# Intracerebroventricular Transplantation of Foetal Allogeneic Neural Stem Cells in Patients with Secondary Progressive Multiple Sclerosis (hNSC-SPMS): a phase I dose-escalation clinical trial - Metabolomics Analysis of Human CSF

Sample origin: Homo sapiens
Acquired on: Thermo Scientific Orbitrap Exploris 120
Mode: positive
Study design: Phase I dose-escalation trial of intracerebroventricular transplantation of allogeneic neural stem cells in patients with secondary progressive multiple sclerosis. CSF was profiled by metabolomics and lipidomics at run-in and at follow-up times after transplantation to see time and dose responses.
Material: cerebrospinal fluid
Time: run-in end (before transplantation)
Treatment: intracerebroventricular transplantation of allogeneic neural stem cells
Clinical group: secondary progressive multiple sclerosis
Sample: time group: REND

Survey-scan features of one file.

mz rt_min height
138.480 0.03 1.7e5
101.012 0.03 8.1e4
149.940 0.03 6.4e4
138.980 0.03 5.6e4
86.506 0.03 6.0e4
158.972 0.03 4.5e4
149.988 0.04 7.1e4
200.996 0.04 6.6e4
129.979 0.04 5.3e4
90.007 0.05 2.8e5
160.964 0.05 1.4e5
142.959 0.05 1.1e5
304.892 0.05 1.0e5
112.967 0.05 1.0e5
170.488 0.05 8.4e4
456.168 0.05 7.5e4
160.972 0.05 5.6e4
300.055 0.05 4.5e4
98.014 0.05 6.1e5
167.999 0.05 2.4e5
99.011 0.05 2.3e5
119.029 0.05 9.0e4
98.016 0.05 8.3e4
476.322 0.05 5.7e4
656.227 0.05 4.6e4
247.943 0.05 4.3e4
68.993 0.06 5.6e5
139.963 0.06 2.9e5
195.993 0.06 2.8e5
111.969 0.06 2.5e5
102.128 0.06 2.3e5
105.520 0.06 1.7e5
108.015 0.06 1.4e5
305.899 0.06 1.3e5
140.962 0.06 1.2e5
188.000 0.06 1.1e5
183.986 0.06 9.1e4
331.916 0.06 7.3e4
87.506 0.06 6.7e4
296.038 0.06 6.5e4
